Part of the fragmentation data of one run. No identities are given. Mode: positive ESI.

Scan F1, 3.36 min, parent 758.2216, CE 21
758.222;100
503.108;13
429.088;15
415.036;15
359.029;14
355.071;13
341.018;5
299.062;26
281.051;13
239.095;8
225.043;6
221.085;9
203.085;17
149.045;7

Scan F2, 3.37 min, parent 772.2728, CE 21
772.273;58
733.453;19
239.095;26
203.086;100
103.934;17
89.908;18

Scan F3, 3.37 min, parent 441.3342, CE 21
173.505;92
165.588;95
159.337;87
120.859;86
112.101;84
111.257;100
96.058;95
87.665;98
76.405;88
61.365;95

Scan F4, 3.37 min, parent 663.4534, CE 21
663.453;72
407.275;17
333.031;18
266.900;17
203.086;100
201.245;19
138.052;16

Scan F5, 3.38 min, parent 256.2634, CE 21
256.263;100
203.085;2
194.010;2

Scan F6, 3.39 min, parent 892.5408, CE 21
892.541;60
664.129;13
503.520;13
408.262;14
330.668;13
283.227;13
203.085;100
198.180;12
98.911;16

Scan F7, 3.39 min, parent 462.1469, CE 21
304.941;92
194.947;100
171.801;95
136.114;88
88.977;81

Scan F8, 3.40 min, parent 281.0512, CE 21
281.052;31
263.763;17
203.085;100
191.792;17
87.988;16
76.091;14
74.912;19
68.041;16
52.999;16

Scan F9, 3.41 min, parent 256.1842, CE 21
256.184;100
194.009;15

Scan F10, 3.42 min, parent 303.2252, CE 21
299.373;43
295.003;38
213.957;40
203.085;59
178.181;39
146.858;42
102.128;100
52.983;37

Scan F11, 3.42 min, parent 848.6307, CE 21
842.634;80
631.256;82
587.595;85
553.785;79
205.999;63
203.086;100
169.018;70
160.994;73

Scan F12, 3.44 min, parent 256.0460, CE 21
256.046;100
194.009;55
88.076;19

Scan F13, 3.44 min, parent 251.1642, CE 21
251.163;100
235.930;13
233.132;17
223.075;30
177.153;16
174.184;16
131.086;18
87.955;13

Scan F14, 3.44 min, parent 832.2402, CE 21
832.240;100
627.680;6
503.108;7
415.037;11
359.027;10
355.070;47
299.062;20
285.009;8
281.052;7
261.165;5
254.174;5
239.095;14
221.085;6
149.045;4

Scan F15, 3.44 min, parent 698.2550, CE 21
698.255;100
551.452;19
521.245;15
424.963;19
369.123;36
299.062;15
295.104;42
281.052;15
273.749;15
239.095;44
225.044;23
221.085;36
203.085;19
173.189;15

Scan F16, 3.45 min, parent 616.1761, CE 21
616.175;100
543.524;13
499.573;13
365.156;13
195.133;14
165.115;12
142.852;10
76.026;12

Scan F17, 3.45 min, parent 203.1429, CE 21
203.142;100
188.915;11
161.096;29
90.887;11
69.045;10
56.907;11
48.906;8

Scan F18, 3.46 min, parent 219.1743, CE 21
219.174;100
92.116;5

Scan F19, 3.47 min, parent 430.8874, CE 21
430.886;68
326.965;49
207.822;45
189.063;50
131.150;46
103.988;45
98.984;100
80.948;52
63.989;45
56.946;45
55.053;44
51.904;48

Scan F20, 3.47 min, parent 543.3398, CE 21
543.340;17
466.894;13
203.085;100
188.215;14
119.883;11
105.070;16
87.070;13
83.046;11

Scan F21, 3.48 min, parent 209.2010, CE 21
209.201;100
185.931;2
149.023;4
135.116;2
60.963;2

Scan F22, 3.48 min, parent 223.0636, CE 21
223.064;100
207.033;9
179.129;7
149.024;21

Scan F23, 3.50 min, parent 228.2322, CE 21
228.232;100
180.118;5
108.109;6
78.061;5

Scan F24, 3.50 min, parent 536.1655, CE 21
536.165;100
350.246;40
316.143;37
299.061;77

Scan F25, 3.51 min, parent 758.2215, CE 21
758.221;100
503.107;12
429.088;17
415.036;15
359.028;15
355.070;15
341.018;6
299.062;31
281.051;17
239.095;4
225.043;5
221.085;7
167.055;5
149.045;9

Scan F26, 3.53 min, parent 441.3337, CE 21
441.334;100
326.004;6
305.930;6
203.086;31
173.810;6
131.129;6
71.928;6
58.075;5

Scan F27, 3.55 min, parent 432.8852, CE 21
432.886;100
349.022;73
174.120;62
167.923;61
116.064;73
98.984;93
87.966;55

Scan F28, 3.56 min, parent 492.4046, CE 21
403.966;10
202.078;81
187.031;10
187.019;10
184.073;18
179.901;10
166.911;9
158.964;9
113.043;11
102.128;100
98.085;11
82.919;9
77.949;12

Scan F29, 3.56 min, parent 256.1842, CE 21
256.184;100
202.078;13
194.010;12
88.076;5

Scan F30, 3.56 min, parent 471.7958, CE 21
412.856;14
334.917;13
202.078;100
175.158;13

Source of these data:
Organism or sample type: Homo sapiens; human cytomegalovirus
MS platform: Thermo Orbitrap Exploris 240
Run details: time: 72 hours post infection; dose: 100 ug/mL; method: positive mode, reversed phase C18; material: cultured primary fibroblast cells; strain: primary human foreskin fibroblasts (HFF); treatment: HCMV infection with phosphonoacetic acid
Data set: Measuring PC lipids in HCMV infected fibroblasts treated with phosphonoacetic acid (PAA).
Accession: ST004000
